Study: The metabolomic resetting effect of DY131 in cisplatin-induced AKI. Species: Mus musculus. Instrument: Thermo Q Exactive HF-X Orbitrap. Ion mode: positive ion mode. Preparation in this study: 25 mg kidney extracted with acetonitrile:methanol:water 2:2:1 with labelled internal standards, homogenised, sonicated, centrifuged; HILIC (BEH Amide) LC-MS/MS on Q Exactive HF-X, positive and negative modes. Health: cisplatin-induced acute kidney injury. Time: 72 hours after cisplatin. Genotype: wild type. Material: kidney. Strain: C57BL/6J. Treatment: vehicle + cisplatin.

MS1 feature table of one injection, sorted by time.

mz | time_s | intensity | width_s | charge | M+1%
179.1 | 266 | 2.8e4 | 13 | - | -
505.3 | 267 | 6.7e4 | 4 | - | -
288.2 | 267 | 6.4e4 | 5 | - | -
564.2 | 267 | 2.6e4 | 4 | - | -
275.1 | 267 | 2.5e4 | 11 | - | -
304.2 | 268 | 3.4e5 | 4 | - | -
129.1 | 268 | 2.7e5 | 21 | - | -
85.1 | 268 | 2.5e5 | 24 | - | -
204.1 | 268 | 2.2e5 | 4 | - | -
548.3 | 268 | 1.2e5 | 5 | - | -
256.2 | 268 | 8.1e4 | 6 | - | -
173.1 | 268 | 6.1e4 | 7 | - | -
164.1 | 268 | 4.4e4 | 7 | - | -
176.1 | 268 | 4.4e4 | 9 | - | -
209.2 | 268 | 3.2e4 | 19 | - | -
421.3 | 268 | 2.5e4 | 7 | - | -
228.2 | 268 | 2.1e4 | 28 | - | -
337.3 | 269 | 2.9e5 | 5 | 1 | 17
524.3 | 269 | 1.5e5 | 5 | - | -
110.1 | 269 | 1.2e5 | 24 | - | -
597.3 | 269 | 5.1e4 | 4 | - | -
181.2 | 269 | 3.2e4 | 7 | - | -
139.1 | 270 | 2.4e5 | 7 | - | -
190.1 | 270 | 1.3e5 | 5 | - | -
234.0 | 270 | 5.9e4 | 7 | - | -
240.0 | 270 | 4.8e4 | 7 | - | -
234.1 | 270 | 2.8e4 | 12 | - | -
133.1 | 270 | 1.9e4 | 14 | - | -
302.1 | 271 | 2.9e5 | 8 | - | -
313.3 | 271 | 1.5e5 | 5 | - | -
96.0 | 271 | 6.8e4 | 35 | - | -
311.2 | 271 | 3.2e4 | 7 | - | -
230.1 | 271 | 2.7e4 | 11 | - | -
498.3 | 272 | 2.9e5 | 5 | 1 | 22
318.1 | 272 | 1.2e5 | 8 | - | -
621.3 | 273 | 7.3e4 | 5 | - | -
623.3 | 273 | 6.5e4 | 5 | - | -
601.3 | 274 | 4.0e5 | 4 | 1 | 33
244.1 | 274 | 2.4e5 | 8 | - | -
237.1 | 274 | 1.2e5 | 8 | - | -
